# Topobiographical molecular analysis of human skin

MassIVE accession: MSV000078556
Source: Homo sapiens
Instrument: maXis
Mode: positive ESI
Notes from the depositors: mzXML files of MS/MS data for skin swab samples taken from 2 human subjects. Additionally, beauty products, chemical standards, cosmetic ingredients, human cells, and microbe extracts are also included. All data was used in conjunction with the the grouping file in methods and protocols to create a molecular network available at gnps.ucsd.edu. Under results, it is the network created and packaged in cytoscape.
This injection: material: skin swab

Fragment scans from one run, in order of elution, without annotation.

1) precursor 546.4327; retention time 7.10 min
|m/z|I [%]|
|-----|-----|
|133.085|11|
|166.092|6|
|177.111|10|
|329.307|6|
|337.103|13|
|534.883|31|
|535.383|34|
|535.882|18|
|537.362|22|
|537.861|12|
|543.395|83|
|543.898|100|
|544.398|32|
|544.898|7|

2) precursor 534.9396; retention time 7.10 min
|m/z|I [%]|
|-----|-----|
|133.085|64|
|175.096|38|
|177.111|39|
|199.124|54|
|436.774|100|
|437.265|49|
|437.319|34|
|439.751|42|
|526.367|34|
|526.871|46|
|527.367|44|
|531.861|60|
|532.354|62|
|533.352|48|

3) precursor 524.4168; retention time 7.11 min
|m/z|I [%]|
|-----|-----|
|133.085|20|
|177.112|19|
|327.758|7|
|375.199|7|
|512.872|51|
|513.373|53|
|513.876|19|
|515.348|51|
|515.849|34|
|516.350|8|
|521.384|100|
|521.883|90|
|522.388|46|
|522.886|13|

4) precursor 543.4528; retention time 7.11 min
|m/z|I [%]|
|-----|-----|
|133.087|31|
|175.137|17|
|233.177|20|
|299.255|17|
|337.104|37|
|493.357|19|
|512.868|28|
|526.375|23|
|534.885|100|
|535.387|41|
|535.886|20|
|536.393|32|
|537.859|21|
|541.327|20|

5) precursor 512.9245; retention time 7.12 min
|m/z|I [%]|
|-----|-----|
|133.086|51|
|177.113|38|
|285.277|36|
|327.757|39|
|393.790|29|
|406.243|81|
|407.262|28|
|414.761|100|
|415.257|50|
|438.838|33|
|504.352|42|
|504.855|42|
|509.831|42|
|510.332|36|

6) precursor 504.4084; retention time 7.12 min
|m/z|I [%]|
|-----|-----|
|133.086|9|
|177.111|10|
|221.140|5|
|241.253|7|
|243.156|6|
|352.253|6|
|395.224|13|
|493.333|33|
|493.835|32|
|494.341|6|
|501.317|8|
|501.849|100|
|502.349|58|
|502.850|32|

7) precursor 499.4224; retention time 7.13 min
|m/z|I [%]|
|-----|-----|
|133.086|14|
|177.110|7|
|210.115|6|
|333.190|8|
|371.789|5|
|384.229|9|
|392.748|6|
|395.225|6|
|490.859|100|
|491.360|60|
|491.859|16|
|493.334|46|
|493.839|18|
|494.344|8|

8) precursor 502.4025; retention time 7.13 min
|m/z|I [%]|
|-----|-----|
|133.085|33|
|177.113|15|
|305.744|11|
|333.186|12|
|392.749|10|
|395.225|11|
|490.858|100|
|491.359|54|
|491.860|20|
|493.335|70|
|493.839|42|
|499.371|93|
|499.873|73|
|500.375|28|

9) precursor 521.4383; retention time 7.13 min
|m/z|I [%]|
|-----|-----|
|133.085|26|
|177.110|18|
|221.146|11|
|252.154|12|
|318.712|12|
|439.165|12|
|512.872|100|
|513.374|29|
|513.866|19|
|514.380|11|
|515.350|26|
|515.855|15|
|516.356|11|
|519.316|13|

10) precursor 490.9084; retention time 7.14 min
|m/z|I [%]|
|-----|-----|
|133.086|81|
|177.111|50|
|197.228|46|
|254.140|68|
|285.277|69|
|307.257|62|
|384.737|82|
|393.255|66|
|395.229|51|
|480.319|65|
|482.346|100|
|482.844|73|
|483.350|47|
|489.314|57|

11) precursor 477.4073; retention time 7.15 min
|m/z|I [%]|
|-----|-----|
|133.085|18|
|177.110|7|
|276.154|6|
|285.279|5|
|362.222|5|
|370.731|7|
|373.214|7|
|460.331|7|
|468.843|100|
|469.345|52|
|469.844|17|
|471.319|50|
|471.824|17|
|472.324|7|

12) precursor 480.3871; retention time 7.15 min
|m/z|I [%]|
|-----|-----|
|133.086|18|
|177.111|20|
|362.223|13|
|373.213|33|
|468.843|100|
|469.346|66|
|469.846|39|
|470.347|19|
|471.321|94|
|471.824|74|
|472.326|13|
|477.354|51|
|477.859|38|
|478.360|19|

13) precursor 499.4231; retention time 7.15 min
|m/z|I [%]|
|-----|-----|
|133.087|24|
|154.087|15|
|249.126|11|
|385.736|11|
|395.228|11|
|482.388|38|
|490.359|13|
|490.859|100|
|491.358|45|
|491.857|23|
|493.333|37|
|493.837|26|
|497.346|12|
|497.410|13|

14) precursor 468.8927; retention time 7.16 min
|m/z|I [%]|
|-----|-----|
|133.086|48|
|177.117|54|
|221.142|62|
|241.251|34|
|254.140|58|
|261.108|56|
|285.282|55|
|362.222|100|
|370.732|65|
|371.785|50|
|460.274|34|
|460.832|75|
|466.308|65|
|467.291|47|

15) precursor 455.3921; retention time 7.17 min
|m/z|I [%]|
|-----|-----|
|133.085|12|
|177.109|7|
|221.137|6|
|232.125|9|
|254.141|7|
|285.277|7|
|340.210|17|
|351.198|17|
|438.317|10|
|446.832|100|
|447.333|47|
|447.832|25|
|449.308|63|
|449.809|30|

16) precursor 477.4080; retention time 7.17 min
|m/z|I [%]|
|-----|-----|
|133.084|20|
|285.279|13|
|327.757|8|
|337.162|9|
|373.231|9|
|459.274|8|
|460.331|9|
|467.799|8|
|468.843|100|
|469.346|95|
|469.851|10|
|471.326|26|
|471.820|17|
|472.335|8|

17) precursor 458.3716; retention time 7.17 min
|m/z|I [%]|
|-----|-----|
|133.085|15|
|221.141|11|
|276.155|10|
|340.709|10|
|351.203|15|
|446.832|39|
|447.333|27|
|447.835|14|
|449.307|100|
|449.809|67|
|450.316|18|
|455.345|14|
|455.844|14|
|456.351|12|

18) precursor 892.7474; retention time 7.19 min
|m/z|I [%]|
|-----|-----|
|91.064|40|
|114.105|38|
|119.085|37|
|127.155|43|
|133.104|34|
|219.119|38|
|223.131|35|
|265.177|38|
|350.068|35|
|435.378|41|
|645.272|44|
|654.319|41|
|875.619|74|
|876.641|100|

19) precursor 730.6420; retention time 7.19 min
|m/z|I [%]|
|-----|-----|
|107.057|46|
|115.113|54|
|173.154|100|
|174.156|100|
|221.137|46|
|227.126|50|
|231.199|44|
|277.216|46|
|289.235|80|
|291.219|63|
|338.104|44|
|367.261|50|
|437.340|56|
|713.542|81|

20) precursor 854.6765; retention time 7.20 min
|m/z|I [%]|
|-----|-----|
|121.059|15|
|149.133|13|
|270.079|16|
|389.191|15|
|542.337|14|
|584.052|14|
|669.404|15|
|707.675|14|
|801.289|16|
|850.638|100|
|851.635|34|
|852.570|20|
|852.643|19|
|853.076|16|

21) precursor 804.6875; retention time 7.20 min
|m/z|I [%]|
|-----|-----|
|133.086|49|
|177.111|19|
|221.135|14|
|265.160|13|
|285.280|26|
|293.179|18|
|309.188|15|
|329.308|26|
|353.217|15|
|547.394|12|
|591.357|15|
|787.578|100|
|788.578|51|
|789.574|14|

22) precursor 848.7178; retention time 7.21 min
|m/z|I [%]|
|-----|-----|
|142.077|17|
|177.110|24|
|195.143|18|
|271.119|19|
|315.181|17|
|329.312|26|
|377.293|18|
|394.248|17|
|485.297|23|
|592.506|19|
|831.599|100|
|832.607|45|
|845.569|23|
|846.471|19|

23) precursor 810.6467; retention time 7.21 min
|m/z|I [%]|
|-----|-----|
|93.070|13|
|184.067|13|
|250.943|13|
|301.085|14|
|353.266|14|
|479.356|30|
|596.282|14|
|617.703|14|
|790.586|16|
|806.464|14|
|806.614|100|
|807.610|60|
|808.497|14|
|808.615|27|

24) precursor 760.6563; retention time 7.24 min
|m/z|I [%]|
|-----|-----|
|133.086|28|
|177.109|26|
|197.220|15|
|285.276|30|
|329.310|12|
|337.098|12|
|353.220|16|
|397.244|11|
|415.248|13|
|450.304|10|
|547.323|20|
|743.548|100|
|744.553|41|
|745.554|18|

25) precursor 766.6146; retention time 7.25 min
|m/z|I [%]|
|-----|-----|
|92.069|72|
|134.089|100|
|182.001|75|
|191.026|100|
|204.167|78|
|221.140|75|
|227.069|75|
|261.039|72|
|281.197|69|
|523.386|72|
|536.085|81|
|541.281|75|
|762.579|78|
|763.530|100|

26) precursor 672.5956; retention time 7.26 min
|m/z|I [%]|
|-----|-----|
|133.086|18|
|177.113|19|
|221.139|11|
|265.161|8|
|285.278|12|
|309.187|10|
|329.304|21|
|353.216|6|
|397.233|6|
|459.279|11|
|611.472|5|
|655.498|100|
|656.501|57|
|657.506|12|

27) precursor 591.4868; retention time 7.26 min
|m/z|I [%]|
|-----|-----|
|105.072|3|
|121.101|5|
|133.101|6|
|135.081|3|
|183.124|4|
|201.130|7|
|211.152|3|
|228.200|4|
|411.362|100|
|412.361|30|
|429.369|9|
|588.445|3|
|588.785|4|
|589.417|7|

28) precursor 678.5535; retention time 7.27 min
|m/z|I [%]|
|-----|-----|
|287.284|4|
|337.102|51|
|338.103|7|
|365.081|4|
|365.135|100|
|365.297|4|
|366.142|19|
|367.140|5|
|461.290|4|
|657.510|6|
|658.525|6|
|674.527|18|
|675.535|14|
|676.544|4|

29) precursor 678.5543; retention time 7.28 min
|m/z|I [%]|
|-----|-----|
|171.104|4|
|178.114|4|
|180.120|4|
|198.031|4|
|227.133|4|
|336.851|4|
|337.105|51|
|338.107|14|
|365.136|100|
|366.140|32|
|522.263|4|
|611.453|6|
|657.523|4|
|675.532|7|

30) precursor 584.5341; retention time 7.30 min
|m/z|I [%]|
|-----|-----|
|133.087|13|
|177.112|10|
|197.225|4|
|221.139|7|
|241.257|6|
|285.277|17|
|286.282|3|
|327.198|4|
|329.305|13|
|371.228|16|
|479.394|4|
|567.447|100|
|568.449|32|
|569.456|9|

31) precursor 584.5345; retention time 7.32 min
|m/z|I [%]|
|-----|-----|
|133.086|15|
|177.112|17|
|178.115|3|
|221.138|7|
|241.252|3|
|265.165|4|
|285.278|15|
|309.190|4|
|329.305|10|
|371.228|19|
|372.229|3|
|567.446|100|
|568.450|33|
|569.453|7|

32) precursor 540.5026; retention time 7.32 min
|m/z|I [%]|
|-----|-----|
|133.087|10|
|177.113|11|
|221.139|6|
|241.249|4|
|283.177|3|
|285.278|9|
|286.280|3|
|327.201|12|
|328.208|3|
|329.306|7|
|479.396|3|
|523.421|100|
|524.423|23|
|525.423|5|

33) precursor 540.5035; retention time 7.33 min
|m/z|I [%]|
|-----|-----|
|133.086|19|
|177.112|12|
|197.225|3|
|221.139|8|
|265.165|3|
|285.279|11|
|286.282|3|
|309.191|3|
|327.201|19|
|328.205|3|
|329.305|13|
|523.420|100|
|524.423|32|
|525.426|5|

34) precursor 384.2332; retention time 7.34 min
|m/z|I [%]|
|-----|-----|
|95.052|12|
|195.138|12|
|204.178|12|
|216.121|12|
|217.078|12|
|252.094|16|
|253.094|14|
|272.068|100|
|273.076|49|
|275.141|13|
|284.135|14|
|301.146|12|
|365.332|13|
|382.085|12|

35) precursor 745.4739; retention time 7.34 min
|m/z|I [%]|
|-----|-----|
|165.090|6|
|175.075|5|
|189.116|5|
|195.124|6|
|212.135|5|
|289.208|5|
|301.133|10|
|326.247|5|
|384.194|100|
|385.196|23|
|386.196|15|
|402.201|6|
|488.951|5|
|743.452|7|

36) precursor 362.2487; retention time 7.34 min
|m/z|I [%]|
|-----|-----|
|105.034|25|
|109.880|4|
|110.895|4|
|163.076|100|
|164.079|16|
|202.961|4|
|203.073|10|
|204.080|11|
|232.075|22|
|249.204|4|
|250.084|19|
|251.093|5|
|323.252|5|
|337.203|6|

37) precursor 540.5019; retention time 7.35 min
|m/z|I [%]|
|-----|-----|
|133.088|11|
|177.112|15|
|178.114|4|
|221.140|9|
|241.251|4|
|265.162|7|
|285.278|23|
|286.280|4|
|327.200|28|
|329.307|11|
|330.304|7|
|479.386|6|
|523.422|100|
|524.424|46|

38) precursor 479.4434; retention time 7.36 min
|m/z|I [%]|
|-----|-----|
|117.096|12|
|133.085|100|
|161.119|15|
|177.113|63|
|195.119|19|
|197.225|22|
|198.222|15|
|239.151|13|
|241.252|26|
|283.174|60|
|285.275|52|
|435.382|13|
|436.381|12|
|477.356|13|

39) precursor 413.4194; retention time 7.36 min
|m/z|I [%]|
|-----|-----|
|145.100|24|
|147.117|37|
|151.152|23|
|159.114|38|
|161.134|22|
|163.114|23|
|173.127|38|
|203.137|24|
|214.167|27|
|227.126|22|
|289.178|23|
|333.237|23|
|369.126|26|
|395.363|100|

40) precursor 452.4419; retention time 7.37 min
|m/z|I [%]|
|-----|-----|
|133.086|20|
|177.113|14|
|195.123|3|
|197.226|4|
|221.139|2|
|239.149|30|
|240.151|3|
|241.253|3|
|285.278|9|
|329.306|4|
|413.376|3|
|435.368|100|
|436.372|28|
|437.374|5|

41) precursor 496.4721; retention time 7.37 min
|m/z|I [%]|
|-----|-----|
|133.086|10|
|177.112|14|
|195.123|2|
|197.229|2|
|221.137|6|
|239.150|2|
|241.254|3|
|283.176|16|
|284.181|2|
|285.280|12|
|329.303|7|
|479.392|100|
|480.398|27|
|481.400|4|

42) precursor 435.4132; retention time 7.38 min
|m/z|I [%]|
|-----|-----|
|127.149|13|
|133.086|91|
|151.096|21|
|168.090|15|
|177.112|84|
|197.230|22|
|239.149|100|
|241.255|15|
|247.168|20|
|285.281|25|
|286.288|14|
|391.339|15|
|392.356|13|
|433.319|23|

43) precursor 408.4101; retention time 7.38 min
|m/z|I [%]|
|-----|-----|
|133.086|16|
|134.091|4|
|151.094|2|
|177.112|6|
|195.123|52|
|196.127|6|
|197.137|2|
|197.227|5|
|198.230|2|
|241.250|4|
|285.282|9|
|391.341|100|
|392.344|22|
|393.350|5|

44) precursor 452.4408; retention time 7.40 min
|m/z|I [%]|
|-----|-----|
|121.101|6|
|133.085|17|
|177.109|10|
|197.226|5|
|221.136|7|
|239.148|32|
|240.157|6|
|285.278|20|
|286.280|5|
|329.292|6|
|435.367|100|
|436.375|24|
|437.368|8|
|438.384|6|

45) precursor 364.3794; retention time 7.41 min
|m/z|I [%]|
|-----|-----|
|105.034|6|
|133.086|26|
|134.090|5|
|139.146|4|
|151.096|100|
|151.130|4|
|152.101|7|
|165.084|4|
|197.224|5|
|243.102|4|
|285.285|6|
|326.215|4|
|347.316|79|
|348.321|14|

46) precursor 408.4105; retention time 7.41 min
|m/z|I [%]|
|-----|-----|
|100.093|7|
|113.136|8|
|133.086|14|
|145.098|6|
|177.111|9|
|195.123|34|
|241.255|14|
|278.098|7|
|309.198|7|
|391.341|100|
|392.344|35|
|393.224|6|
|393.347|7|
|394.359|6|

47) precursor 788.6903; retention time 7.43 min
|m/z|I [%]|
|-----|-----|
|115.114|40|
|173.154|85|
|175.129|28|
|217.190|18|
|231.195|100|
|251.188|20|
|289.238|58|
|337.105|21|
|347.286|18|
|457.320|18|
|460.274|19|
|478.330|18|
|771.580|38|
|772.593|26|

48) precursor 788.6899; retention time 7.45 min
|m/z|I [%]|
|-----|-----|
|115.111|29|
|117.089|34|
|173.152|100|
|231.196|71|
|233.174|27|
|289.236|42|
|337.109|37|
|347.279|33|
|365.136|29|
|436.260|23|
|771.581|78|
|772.587|27|
|785.579|25|
|786.542|28|

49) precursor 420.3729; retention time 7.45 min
|m/z|I [%]|
|-----|-----|
|141.114|8|
|171.138|100|
|172.141|14|
|173.138|7|
|179.108|7|
|199.118|8|
|223.173|8|
|264.236|8|
|277.223|8|
|337.105|13|
|339.297|7|
|340.290|7|
|365.134|7|
|401.302|8|

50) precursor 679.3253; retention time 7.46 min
|m/z|I [%]|
|-----|-----|
|99.044|3|
|147.047|3|
|187.144|4|
|335.175|4|
|337.105|62|
|337.217|4|
|338.109|15|
|339.115|6|
|365.136|100|
|366.137|34|
|367.135|4|
|435.320|4|
|457.354|4|
|458.354|3|

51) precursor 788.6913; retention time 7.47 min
|m/z|I [%]|
|-----|-----|
|115.075|34|
|115.112|52|
|157.116|36|
|173.154|100|
|174.072|45|
|232.196|36|
|235.164|37|
|243.084|36|
|289.244|34|
|293.219|39|
|297.158|36|
|311.286|39|
|337.112|42|
|771.594|44|

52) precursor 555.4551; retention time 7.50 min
|m/z|I [%]|
|-----|-----|
|125.085|16|
|141.091|16|
|190.165|16|
|285.128|16|
|291.224|16|
|309.278|100|
|479.383|21|
|530.809|16|
|546.889|31|
|547.381|87|
|547.887|27|
|549.357|25|
|549.861|38|
|553.408|23|

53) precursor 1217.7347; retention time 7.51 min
|m/z|I [%]|
|-----|-----|
|106.043|56|
|111.044|65|
|177.092|100|
|202.147|60|
|221.131|58|
|352.215|60|
|372.208|72|
|457.952|63|
|695.342|60|
|745.367|58|
|746.341|63|
|783.369|60|
|945.439|58|
|1215.590|77|

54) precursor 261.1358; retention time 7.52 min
|m/z|I [%]|
|-----|-----|
|102.998|85|
|113.058|92|
|127.111|77|
|209.159|88|
|259.117|100|

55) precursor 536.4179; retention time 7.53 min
|m/z|I [%]|
|-----|-----|
|133.084|17|
|240.117|19|
|269.246|17|
|309.279|100|
|310.283|38|
|457.361|16|
|524.871|51|
|525.371|25|
|527.344|50|
|527.845|23|
|533.390|45|
|533.884|61|
|534.382|24|
|534.892|21|

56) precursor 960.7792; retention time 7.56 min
|m/z|I [%]|
|-----|-----|
|119.083|5|
|121.101|5|
|182.111|5|
|183.146|5|
|265.171|5|
|309.278|100|
|310.287|15|
|481.279|5|
|514.346|5|
|524.365|5|
|683.380|6|
|762.875|5|
|767.445|5|
|943.667|13|

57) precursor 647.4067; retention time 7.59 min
|m/z|I [%]|
|-----|-----|
|149.059|14|
|219.137|9|
|229.141|8|
|239.083|8|
|241.107|8|
|245.246|8|
|261.104|9|
|262.127|8|
|307.153|8|
|337.104|100|
|338.103|14|
|340.313|9|
|567.394|9|
|567.438|10|

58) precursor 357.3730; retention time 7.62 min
|m/z|I [%]|
|-----|-----|
|105.033|30|
|107.083|15|
|109.101|19|
|139.110|16|
|143.108|19|
|163.075|100|
|167.145|22|
|179.178|17|
|237.223|22|
|247.239|17|
|265.256|16|
|303.305|28|
|304.309|19|
|321.313|54|

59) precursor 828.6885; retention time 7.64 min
|m/z|I [%]|
|-----|-----|
|95.085|7|
|115.113|15|
|133.085|7|
|173.153|29|
|174.157|7|
|175.132|6|
|231.195|25|
|289.237|8|
|297.221|7|
|309.278|100|
|310.282|26|
|467.344|6|
|811.575|12|
|825.966|10|

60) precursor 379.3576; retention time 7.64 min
|m/z|I [%]|
|-----|-----|
|93.070|67|
|153.095|60|
|179.094|76|
|214.170|62|
|249.050|67|
|295.191|76|
|313.204|79|
|331.217|88|
|333.300|88|
|335.280|67|
|337.100|74|
|361.308|79|
|362.315|88|
|377.271|100|

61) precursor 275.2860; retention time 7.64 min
|m/z|I [%]|
|-----|-----|
|103.074|17|
|109.097|8|
|117.091|5|
|125.129|6|
|135.118|7|
|145.124|5|
|159.140|5|
|173.161|15|
|227.180|5|
|257.246|100|
|258.251|20|
|268.797|5|
|273.165|5|
|273.214|5|

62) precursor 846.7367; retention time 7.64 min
|m/z|I [%]|
|-----|-----|
|117.094|11|
|173.155|15|
|216.955|11|
|231.196|35|
|289.239|10|
|295.194|60|
|313.204|74|
|314.204|11|
|331.215|52|
|551.437|100|
|552.436|13|
|569.446|22|
|765.524|10|
|819.993|11|

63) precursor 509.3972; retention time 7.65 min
|m/z|I [%]|
|-----|-----|
|123.116|35|
|133.087|19|
|137.144|17|
|197.078|21|
|207.109|15|
|221.225|24|
|239.237|98|
|257.245|100|
|276.208|17|
|283.171|21|
|471.355|16|
|493.409|20|
|494.411|16|
|507.358|39|

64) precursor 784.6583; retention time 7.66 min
|m/z|I [%]|
|-----|-----|
|115.065|7|
|297.226|5|
|304.226|5|
|309.278|100|
|310.281|32|
|525.309|6|
|767.556|21|
|768.550|12|
|769.543|6|
|781.466|6|
|781.519|5|
|782.239|7|
|782.489|7|
|782.645|5|

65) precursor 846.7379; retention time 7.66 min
|m/z|I [%]|
|-----|-----|
|115.114|52|
|173.155|60|
|231.196|83|
|232.198|47|
|233.177|34|
|289.237|40|
|295.192|100|
|313.206|59|
|331.214|59|
|332.222|27|
|347.280|25|
|405.315|30|
|551.433|55|
|844.637|28|

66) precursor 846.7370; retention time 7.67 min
|m/z|I [%]|
|-----|-----|
|115.113|51|
|173.155|100|
|175.135|14|
|231.195|48|
|232.201|13|
|289.238|17|
|291.212|15|
|295.194|14|
|313.204|15|
|331.224|21|
|414.436|18|
|552.439|13|
|829.625|38|
|830.624|16|

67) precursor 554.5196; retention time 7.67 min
|m/z|I [%]|
|-----|-----|
|133.085|13|
|177.115|11|
|221.134|10|
|265.168|12|
|295.196|11|
|296.161|9|
|299.295|15|
|313.206|13|
|327.200|39|
|328.203|10|
|343.318|15|
|537.434|100|
|538.445|28|
|539.446|18|

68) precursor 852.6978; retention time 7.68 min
|m/z|I [%]|
|-----|-----|
|307.177|67|
|309.281|90|
|333.230|49|
|356.121|49|
|365.137|100|
|365.195|73|
|367.208|57|
|497.309|90|
|509.352|84|
|514.368|51|
|772.864|49|
|848.653|67|
|849.559|59|
|849.662|82|

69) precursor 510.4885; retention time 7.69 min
|m/z|I [%]|
|-----|-----|
|133.085|23|
|177.112|14|
|195.124|4|
|196.119|5|
|221.140|6|
|265.170|5|
|283.176|21|
|284.184|5|
|299.291|17|
|343.320|7|
|449.399|4|
|493.410|100|
|494.413|35|
|495.413|5|

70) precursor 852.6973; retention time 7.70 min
|m/z|I [%]|
|-----|-----|
|107.084|68|
|120.088|68|
|155.114|75|
|177.094|63|
|185.115|57|
|305.139|60|
|337.107|65|
|365.135|90|
|509.341|100|
|513.354|68|
|784.482|60|
|839.380|63|
|848.658|80|
|850.666|65|

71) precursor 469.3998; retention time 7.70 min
|m/z|I [%]|
|-----|-----|
|96.086|12|
|133.088|18|
|177.108|17|
|178.114|18|
|217.195|18|
|221.139|17|
|239.148|40|
|240.152|22|
|301.299|21|
|425.347|18|
|449.383|100|
|450.387|49|
|451.390|22|
|453.336|15|

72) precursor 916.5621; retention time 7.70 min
|m/z|I [%]|
|-----|-----|
|105.032|26|
|111.043|29|
|177.091|100|
|178.095|23|
|201.114|23|
|377.198|46|
|453.945|21|
|523.953|21|
|545.949|21|
|565.962|31|
|577.305|27|
|677.975|56|
|723.355|23|
|789.995|63|

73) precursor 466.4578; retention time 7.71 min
|m/z|I [%]|
|-----|-----|
|133.085|17|
|155.185|3|
|177.111|18|
|221.137|6|
|239.150|26|
|240.149|5|
|299.296|7|
|300.292|4|
|343.320|5|
|405.356|3|
|421.365|3|
|449.383|100|
|450.384|20|
|451.392|5|

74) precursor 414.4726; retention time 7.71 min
|m/z|I [%]|
|-----|-----|
|91.061|8|
|123.111|7|
|175.057|7|
|192.105|7|
|216.145|7|
|296.045|7|
|347.258|8|
|353.343|8|
|378.422|13|
|379.414|9|
|394.428|7|
|396.417|100|
|397.424|22|
|398.433|12|

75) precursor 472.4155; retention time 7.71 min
|m/z|I [%]|
|-----|-----|
|107.083|98|
|109.104|53|
|133.098|56|
|147.088|73|
|214.960|64|
|269.221|56|
|272.739|53|
|310.283|64|
|373.229|58|
|425.334|73|
|426.357|69|
|453.341|78|
|454.338|80|
|470.456|100|

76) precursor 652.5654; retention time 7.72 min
|m/z|I [%]|
|-----|-----|
|133.083|9|
|265.160|6|
|309.279|92|
|310.278|8|
|337.104|100|
|338.107|30|
|339.107|6|
|340.113|7|
|441.355|5|
|619.424|5|
|635.471|27|
|636.472|11|
|636.941|5|
|637.498|5|

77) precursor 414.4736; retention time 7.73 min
|m/z|I [%]|
|-----|-----|
|179.180|9|
|183.065|10|
|205.191|9|
|215.132|11|
|349.195|9|
|378.407|13|
|379.385|16|
|390.896|9|
|396.421|100|
|397.421|24|
|398.424|12|
|399.310|20|
|412.324|12|
|412.350|11|

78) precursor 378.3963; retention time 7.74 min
|m/z|I [%]|
|-----|-----|
|107.070|12|
|113.137|5|
|127.147|7|
|133.086|28|
|141.166|7|
|151.096|100|
|152.101|12|
|212.239|8|
|227.072|8|
|299.299|10|
|306.188|5|
|361.330|78|
|362.334|15|
|363.337|8|

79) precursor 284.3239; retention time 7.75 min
|m/z|I [%]|
|-----|-----|
|109.100|44|
|115.076|28|
|121.096|28|
|125.098|24|
|125.133|25|
|135.116|37|
|137.097|27|
|139.109|30|
|149.132|40|
|153.127|39|
|167.145|25|
|177.163|53|
|247.240|100|
|265.250|63|

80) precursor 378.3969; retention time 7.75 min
|m/z|I [%]|
|-----|-----|
|113.132|4|
|121.099|5|
|127.049|5|
|133.085|15|
|141.166|9|
|151.097|100|
|155.183|8|
|195.077|4|
|299.294|8|
|337.104|6|
|339.183|14|
|357.194|9|
|361.330|90|
|362.329|19|

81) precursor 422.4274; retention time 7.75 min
|m/z|I [%]|
|-----|-----|
|103.056|14|
|128.152|16|
|133.084|15|
|151.099|15|
|171.133|15|
|177.117|35|
|195.120|100|
|199.123|15|
|205.191|16|
|287.234|29|
|390.350|16|
|405.356|72|
|406.365|51|
|420.287|15|

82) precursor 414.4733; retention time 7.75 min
|m/z|I [%]|
|-----|-----|
|97.064|29|
|115.073|20|
|123.113|14|
|125.059|66|
|143.071|44|
|147.119|15|
|239.236|43|
|378.412|15|
|381.301|32|
|396.418|100|
|397.423|47|
|398.421|14|
|399.311|46|
|412.366|19|

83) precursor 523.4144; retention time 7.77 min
|m/z|I [%]|
|-----|-----|
|125.094|26|
|175.152|17|
|231.837|33|
|239.151|17|
|309.276|100|
|310.288|24|
|315.276|17|
|329.297|17|
|507.416|21|
|509.411|22|
|520.474|21|
|521.217|23|
|521.347|58|
|521.489|17|

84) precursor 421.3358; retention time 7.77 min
|m/z|I [%]|
|-----|-----|
|121.114|23|
|167.015|21|
|171.099|21|
|179.185|20|
|187.120|22|
|191.178|20|
|195.121|100|
|214.176|21|
|223.096|20|
|246.980|22|
|340.272|21|
|357.330|21|
|386.975|20|
|419.323|28|

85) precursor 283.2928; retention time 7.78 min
|m/z|I [%]|
|-----|-----|
|97.102|27|
|121.101|32|
|125.095|47|
|135.116|82|
|139.112|51|
|149.131|48|
|153.128|34|
|163.148|57|
|167.144|43|
|181.158|39|
|191.179|32|
|247.242|100|
|248.244|28|
|265.252|89|

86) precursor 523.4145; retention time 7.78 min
|m/z|I [%]|
|-----|-----|
|105.069|24|
|107.086|17|
|122.101|16|
|133.100|16|
|147.115|18|
|149.096|16|
|309.277|100|
|310.282|38|
|479.391|18|
|503.392|21|
|504.406|19|
|520.475|25|
|521.346|52|
|521.487|18|

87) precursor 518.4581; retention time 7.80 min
|m/z|I [%]|
|-----|-----|
|171.099|8|
|215.134|8|
|227.128|90|
|228.133|12|
|243.123|19|
|245.138|92|
|246.139|10|
|309.282|11|
|313.273|100|
|314.276|18|
|331.270|8|
|481.352|20|
|483.369|39|
|484.372|14|

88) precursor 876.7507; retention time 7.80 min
|m/z|I [%]|
|-----|-----|
|133.085|60|
|139.071|51|
|198.157|60|
|221.054|56|
|243.155|53|
|309.219|76|
|431.171|56|
|485.313|56|
|493.243|58|
|535.383|58|
|696.608|64|
|859.632|73|
|860.632|100|
|862.866|53|

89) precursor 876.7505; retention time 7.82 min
|m/z|I [%]|
|-----|-----|
|104.105|30|
|107.070|30|
|133.085|43|
|164.146|29|
|195.101|34|
|221.135|55|
|371.307|33|
|512.724|39|
|561.337|48|
|696.614|30|
|859.634|100|
|860.639|56|
|861.634|30|
|873.553|38|

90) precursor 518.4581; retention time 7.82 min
|m/z|I [%]|
|-----|-----|
|109.105|13|
|125.094|11|
|227.128|46|
|228.128|11|
|243.122|13|
|245.138|100|
|246.141|22|
|313.271|73|
|314.276|29|
|481.353|37|
|482.350|18|
|483.310|8|
|483.369|69|
|484.366|27|

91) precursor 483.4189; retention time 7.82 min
|m/z|I [%]|
|-----|-----|
|98.102|35|
|161.132|39|
|171.101|100|
|189.114|65|
|197.229|35|
|283.174|34|
|329.300|35|
|377.211|62|
|416.375|35|
|445.359|41|
|451.330|37|
|467.368|44|
|480.387|42|
|481.360|99|
